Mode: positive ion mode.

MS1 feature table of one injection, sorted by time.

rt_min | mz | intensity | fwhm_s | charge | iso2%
7.07 | 100.510 | 1.5e1 | 6 | - | -
7.07 | 143.959 | 1.4e1 | 7 | - | -
7.07 | 127.974 | 4.1e0 | 4 | - | -
7.09 | 241.880 | 1.1e1 | 2 | - | -
7.10 | 149.954 | 8.2e0 | 6 | - | -
7.11 | 182.982 | 1.4e1 | 5 | - | -
7.11 | 156.965 | 1.0e1 | 3 | - | -
7.11 | 126.953 | 5.1e0 | 10 | - | -
7.12 | 113.020 | 6.1e0 | 5 | - | -
7.13 | 149.132 | 3.8e1 | 3 | - | -
7.13 | 194.582 | 5.1e0 | 3 | - | -
7.14 | 213.151 | 2.4e1 | 4 | - | -
7.14 | 505.340 | 1.5e1 | 3 | - | -
7.14 | 135.117 | 1.0e1 | 3 | - | -
7.14 | 325.092 | 8.1e0 | 3 | - | -
7.14 | 127.959 | 6.2e0 | 5 | - | -
7.15 | 385.154 | 3.9e1 | 3 | - | -
7.15 | 424.154 | 1.2e1 | 5 | - | -
7.15 | 361.271 | 8.7e0 | 3 | - | -
7.15 | 163.035 | 1.6e1 | 3 | - | -
7.16 | 177.125 | 1.7e1 | 5 | - | -
7.17 | 158.002 | 2.1e1 | 19 | - | -
7.18 | 111.518 | 1.3e1 | 11 | - | -
7.20 | 100.015 | 5.1e0 | 9 | - | -
7.20 | 266.063 | 2.4e1 | 3 | - | -
7.20 | 139.992 | 1.5e1 | 4 | - | -
7.20 | 126.952 | 4.1e0 | 3 | - | -
7.20 | 110.516 | 4.1e0 | 6 | - | -
7.21 | 124.966 | 4.1e0 | 4 | - | -
7.22 | 112.959 | 1.8e1 | 6 | - | -
7.22 | 159.961 | 1.1e1 | 4 | - | -
7.22 | 165.986 | 4.7e0 | 4 | - | -
7.23 | 211.131 | 5.1e0 | 4 | - | -
7.23 | 139.031 | 4.1e0 | 4 | - | -
7.24 | 241.877 | 1.6e1 | 6 | - | -
7.24 | 130.008 | 1.4e1 | 10 | - | -
7.25 | 171.996 | 2.1e1 | 4 | - | -
7.25 | 113.015 | 6.2e0 | 5 | - | -
7.26 | 138.978 | 3.0e0 | 6 | - | -
7.26 | 258.892 | 1.4e1 | 5 | - | -
7.27 | 112.520 | 7.1e0 | 4 | - | -
7.28 | 112.017 | 3.6e1 | 22 | - | -
7.29 | 182.973 | 1.5e1 | 5 | - | -
7.30 | 169.982 | 1.8e1 | 4 | - | -
7.30 | 156.963 | 1.1e1 | 4 | - | -
7.30 | 117.935 | 8.1e0 | 4 | - | -
7.30 | 557.174 | 3.0e0 | 3 | - | -
7.30 | 171.151 | 3.0e0 | 5 | - | -
7.30 | 163.098 | 3.0e0 | 3 | - | -
7.31 | 102.033 | 5.2e0 | 6 | - | -
7.31 | 391.282 | 3.0e0 | 5 | - | -
7.31 | 242.882 | 5.1e0 | 4 | - | -
7.31 | 138.978 | 3.0e0 | 6 | - | -
7.32 | 111.523 | 1.0e1 | 4 | - | -
7.32 | 102.015 | 9.5e0 | 7 | - | -
7.33 | 892.287 | 3.0e0 | 6 | - | -
7.34 | 100.508 | 1.9e1 | 17 | - | -
7.36 | 115.967 | 1.7e1 | 20 | - | -
7.36 | 195.905 | 4.1e0 | 3 | - | -
7.37 | 111.982 | 2.4e1 | 11 | - | -
7.37 | 182.985 | 1.8e1 | 3 | - | -
7.37 | 113.020 | 1.1e1 | 5 | - | -
7.37 | 170.977 | 5.1e0 | 5 | - | -
7.37 | 149.023 | 4.3e0 | 4 | - | -
7.37 | 208.945 | 4.1e0 | 4 | - | -
7.37 | 121.959 | 3.0e0 | 6 | - | -
7.39 | 114.970 | 1.3e1 | 5 | - | -
7.39 | 149.953 | 9.1e0 | 7 | - | -
7.39 | 100.016 | 6.1e0 | 2 | - | -
7.41 | 139.985 | 1.5e1 | 6 | - | -
7.41 | 102.027 | 1.1e1 | 6 | - | -
7.41 | 112.515 | 8.0e0 | 6 | - | -
7.42 | 143.963 | 1.1e1 | 7 | - | -
7.42 | 100.091 | 3.0e0 | 5 | - | -
7.43 | 171.995 | 1.4e1 | 5 | - | -
7.44 | 145.934 | 1.7e1 | 12 | - | -
7.44 | 159.963 | 1.4e1 | 5 | - | -
7.44 | 184.981 | 1.4e1 | 4 | - | -
7.44 | 100.011 | 5.1e0 | 6 | - | -
7.45 | 112.963 | 1.3e1 | 4 | - | -
7.47 | 100.510 | 2.2e1 | 13 | - | -
7.47 | 427.113 | 3.0e0 | 4 | - | -
7.48 | 110.021 | 2.8e1 | 4 | - | -
7.48 | 143.957 | 1.2e1 | 3 | - | -
7.48 | 149.954 | 8.1e0 | 3 | - | -
7.48 | 126.967 | 6.4e0 | 5 | - | -
7.48 | 166.133 | 5.1e0 | 6 | - | -
7.49 | 238.068 | 1.9e1 | 3 | - | -
7.49 | 241.881 | 1.3e1 | 5 | - | -
7.49 | 183.146 | 7.1e0 | 5 | - | -
7.50 | 149.020 | 4.1e0 | 7 | - | -
7.51 | 154.992 | 1.6e1 | 10 | - | -
7.51 | 279.089 | 9.1e0 | 7 | - | -
7.51 | 303.899 | 7.8e0 | 6 | - | -
7.51 | 107.089 | 6.1e0 | 4 | - | -
7.52 | 440.020 | 4.1e0 | 3 | - | -
7.53 | 111.982 | 2.1e1 | 3 | - | -
7.53 | 176.978 | 7.7e0 | 5 | - | -
7.55 | 167.148 | 1.6e1 | 6 | - | -
7.55 | 121.102 | 5.1e0 | 5 | - | -
7.55 | 102.010 | 5.1e0 | 5 | - | -
7.56 | 387.170 | 4.1e1 | 4 | - | -
7.56 | 267.069 | 3.6e1 | 5 | - | -
7.56 | 159.117 | 3.1e1 | 5 | - | -
7.56 | 612.288 | 2.6e1 | 4 | - | -
7.56 | 718.420 | 2.0e1 | 3 | - | -
7.56 | 139.988 | 1.8e1 | 5 | - | -
7.56 | 133.105 | 1.7e1 | 4 | - | -
7.56 | 123.113 | 9.1e0 | 4 | - | -
7.56 | 121.096 | 6.1e0 | 5 | - | -
7.57 | 177.133 | 2.5e1 | 6 | - | -
7.58 | 139.022 | 5.1e0 | 4 | - | -
7.58 | 187.961 | 4.1e0 | 3 | - | -
7.59 | 114.973 | 1.4e1 | 13 | - | -
7.59 | 768.314 | 8.1e0 | 3 | - | -
7.59 | 154.986 | 1.7e1 | 6 | - | -
7.59 | 383.178 | 6.1e0 | 4 | - | -
7.59 | 284.954 | 4.1e0 | 3 | - | -
7.61 | 143.958 | 1.6e1 | 8 | - | -
7.61 | 111.521 | 1.2e1 | 7 | - | -
7.61 | 199.990 | 7.1e0 | 4 | - | -
7.64 | 715.397 | 2.3e1 | 3 | - | -
7.65 | 376.307 | 8.1e0 | 4 | - | -
7.65 | 115.076 | 6.8e0 | 8 | - | -
7.66 | 133.104 | 3.4e1 | 4 | - | -
7.66 | 135.117 | 3.2e1 | 4 | - | -
7.66 | 273.089 | 2.9e1 | 3 | - | -
7.66 | 137.132 | 2.9e1 | 3 | - | -
7.66 | 480.231 | 2.5e1 | 4 | - | -
7.68 | 119.088 | 3.0e1 | 7 | - | -
7.68 | 133.099 | 2.5e1 | 6 | - | -
7.68 | 121.100 | 1.9e1 | 8 | - | -
7.69 | 100.506 | 1.6e1 | 6 | - | -
7.69 | 155.987 | 6.1e0 | 5 | - | -
7.70 | 536.147 | 1.3e1 | 6 | - | -
7.70 | 107.086 | 8.1e0 | 6 | - | -
7.70 | 130.008 | 1.0e1 | 4 | - | -
7.71 | 750.266 | 5.1e0 | 4 | - | -
7.74 | 111.982 | 2.1e1 | 4 | - | -
7.77 | 138.973 | 3.0e0 | 3 | - | -
7.79 | 111.988 | 2.6e1 | 3 | - | -
7.79 | 141.018 | 3.0e0 | 6 | - | -
7.80 | 236.938 | 9.1e0 | 6 | - | -
7.80 | 101.011 | 3.0e0 | 3 | - | -
7.81 | 115.965 | 1.9e1 | 22 | - | -
7.81 | 143.965 | 1.2e1 | 5 | - | -
7.81 | 132.980 | 3.0e0 | 3 | - | -
7.81 | 158.007 | 2.3e1 | 4 | - | -
7.81 | 100.014 | 4.1e0 | 4 | - | -
7.82 | 139.986 | 2.7e1 | 6 | - | -
7.82 | 158.002 | 2.0e1 | 7 | - | -
7.82 | 112.959 | 1.5e1 | 7 | - | -
7.83 | 159.967 | 1.4e1 | 2 | - | -
7.83 | 153.002 | 5.1e0 | 7 | - | -
7.86 | 100.509 | 1.9e1 | 10 | - | -
7.86 | 125.989 | 5.3e0 | 4 | - | -
7.87 | 184.978 | 1.4e1 | 3 | - | -
7.88 | 257.228 | 2.8e1 | 5 | - | -
7.88 | 117.932 | 1.1e1 | 3 | - | -
7.88 | 129.953 | 7.1e0 | 5 | - | -
7.89 | 156.972 | 1.8e1 | 4 | - | -
7.89 | 114.970 | 1.1e1 | 3 | - | -
7.89 | 149.958 | 6.1e0 | 2 | - | -
7.90 | 111.983 | 1.8e1 | 8 | - | -
7.91 | 531.300 | 3.0e1 | 3 | - | -
7.91 | 143.959 | 1.4e1 | 7 | - | -
7.91 | 111.521 | 1.2e1 | 15 | - | -
7.92 | 113.015 | 9.1e0 | 4 | - | -
7.92 | 204.977 | 6.1e0 | 7 | - | -
7.92 | 609.300 | 4.1e0 | 4 | - | -
7.92 | 299.239 | 1.5e1 | 6 | - | -
7.92 | 170.984 | 4.1e0 | 3 | - | -
7.93 | 158.001 | 1.7e1 | 6 | - | -
7.93 | 636.224 | 1.2e1 | 3 | - | -
7.93 | 109.025 | 3.0e0 | 4 | - | -
7.94 | 199.991 | 9.5e0 | 4 | - | -
7.94 | 100.011 | 7.1e0 | 3 | - | -
7.95 | 112.962 | 1.2e1 | 8 | - | -
7.95 | 153.985 | 9.5e0 | 8 | - | -
7.96 | 169.981 | 1.8e1 | 3 | - | -
7.96 | 239.886 | 4.1e0 | 3 | - | -
7.97 | 100.507 | 2.3e1 | 9 | - | -
7.97 | 146.983 | 4.1e0 | 8 | - | -
7.97 | 145.932 | 1.8e1 | 6 | - | -
7.97 | 684.281 | 7.1e0 | 4 | - | -
7.97 | 391.291 | 6.1e0 | 5 | - | -
7.97 | 101.069 | 5.1e0 | 4 | - | -
7.97 | 110.524 | 4.1e0 | 2 | - | -
7.98 | 140.994 | 9.1e0 | 7 | - | -
7.98 | 114.080 | 7.1e0 | 4 | - | -
7.98 | 102.131 | 7.1e0 | 4 | - | -
7.98 | 487.283 | 4.2e0 | 3 | - | -
8.00 | 114.967 | 1.2e1 | 4 | - | -
8.00 | 637.238 | 6.1e0 | 4 | - | -
8.01 | 130.007 | 1.1e1 | 3 | - | -
8.02 | 112.521 | 1.2e1 | 5 | - | -
8.02 | 182.976 | 1.3e1 | 5 | - | -
8.02 | 139.024 | 6.1e0 | 4 | - | -
8.02 | 153.944 | 3.0e0 | 5 | - | -
8.03 | 159.965 | 1.6e1 | 4 | - | -
